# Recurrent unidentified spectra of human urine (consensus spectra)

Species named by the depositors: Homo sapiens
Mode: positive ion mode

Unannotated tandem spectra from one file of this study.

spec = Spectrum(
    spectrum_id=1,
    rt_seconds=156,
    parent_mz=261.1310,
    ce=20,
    data=[(172.0430,8),(261.1311,1000)]
)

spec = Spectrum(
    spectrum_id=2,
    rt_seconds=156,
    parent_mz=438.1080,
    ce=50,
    data=[(114.0662,1000),(130.0498,22),(168.0113,21)]
)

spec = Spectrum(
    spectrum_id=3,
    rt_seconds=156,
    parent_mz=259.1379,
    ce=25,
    data=[(114.0656,1000)]
)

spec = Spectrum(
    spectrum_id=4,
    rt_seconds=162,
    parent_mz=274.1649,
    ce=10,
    data=[(215.0911,9),(233.0104,6),(251.0211,12),(256.9857,5),(274.1648,1000)]
)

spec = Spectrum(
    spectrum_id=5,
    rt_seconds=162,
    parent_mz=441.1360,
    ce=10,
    data=[(80.1096,10),(89.9457,18),(112.0475,12),(117.0848,64),(136.9821,19),(193.8454,18),(208.2012,17),(212.8066,17),(222.0794,115),(224.9299,17),(229.1698,18),(248.1548,17),(255.8090,19),(322.6718,17),(352.0160,18),(441.1353,1000)]
)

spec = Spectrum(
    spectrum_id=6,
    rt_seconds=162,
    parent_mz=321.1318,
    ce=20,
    data=[(61.0397,22),(98.9841,21),(131.0436,12),(144.0664,11),(145.0498,35),(150.0585,51),(160.9533,18),(183.0473,33),(217.0262,86),(220.9728,19),(247.0261,21),(275.0204,42),(275.0857,77),(276.0941,23),(277.0966,28),(279.0222,27),(297.9821,18),(321.1319,1000)]
)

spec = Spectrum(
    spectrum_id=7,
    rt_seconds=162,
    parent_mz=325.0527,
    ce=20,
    data=[(112.9177,20),(114.0661,48),(130.0860,20),(149.0210,1000),(149.0712,111),(181.0103,38),(199.0214,75),(202.0508,26),(244.0260,20),(245.0569,53),(297.1932,22),(325.0519,51)]
)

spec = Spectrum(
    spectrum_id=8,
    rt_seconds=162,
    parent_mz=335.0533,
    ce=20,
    data=[(61.0399,29),(128.0098,25),(128.9420,28),(135.9817,54),(142.9881,29),(149.0237,233),(159.0655,49),(178.9874,100),(200.2000,27),(215.0833,30),(219.9888,29),(229.0152,103),(232.9296,33),(246.0414,215),(247.0117,42),(247.0251,309),(251.8996,53),(262.9946,218),(265.9263,39),(266.7220,31),(270.8698,76),(271.2664,20),(272.0212,138),(275.0448,49),(288.8810,55),(289.0474,1000),(292.9753,36)]
)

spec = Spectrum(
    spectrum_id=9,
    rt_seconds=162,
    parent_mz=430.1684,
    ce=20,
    data=[(55.9536,9),(70.0551,13),(86.0600,18),(98.9841,42),(140.1394,16),(148.8314,10),(164.8596,17),(201.0868,21),(208.9532,50),(210.9497,21),(227.9926,16),(254.1388,248),(281.9943,20),(325.7842,17),(336.4172,21),(348.3465,16),(360.0284,64),(386.6825,66),(387.1856,23),(399.9296,12),(412.1609,42),(430.1707,1000)]
)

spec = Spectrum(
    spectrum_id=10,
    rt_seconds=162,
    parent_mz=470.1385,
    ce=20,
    data=[(66.0308,8),(82.9933,10),(92.9599,15),(116.8545,9),(128.0705,28),(129.9092,16),(149.1460,8),(178.2178,49),(204.1423,8),(254.1127,15),(331.2220,16),(358.1106,19),(417.8607,16),(449.0233,15),(470.1384,1000)]
)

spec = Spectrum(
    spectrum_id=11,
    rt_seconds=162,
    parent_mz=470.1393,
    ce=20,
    data=[(105.9939,10),(117.0618,7),(118.0967,9),(120.0038,11),(128.0708,12),(130.8734,9),(137.0270,7),(165.9240,8),(178.2146,19),(180.0560,11),(230.8752,11),(252.1056,9),(257.0435,10),(258.2093,10),(260.2293,8),(280.1000,16),(288.0855,10),(358.1098,17),(470.1381,1000)]
)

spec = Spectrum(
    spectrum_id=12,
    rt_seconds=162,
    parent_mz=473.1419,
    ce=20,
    data=[(85.0355,44),(96.0495,42),(254.1112,106),(271.1802,43),(274.0603,104),(275.0181,48),(299.0847,299),(306.3474,45),(311.0685,136),(318.1985,42),(321.7729,44),(328.0811,562),(329.0300,77),(346.0927,110),(355.0813,222),(372.4339,49),(376.1972,50),(381.1336,43),(383.0781,94),(389.1342,54),(398.2640,45),(399.1041,55),(401.0869,936),(427.1390,1000),(445.0700,57),(455.0812,49),(455.1334,281),(473.1444,425)]
)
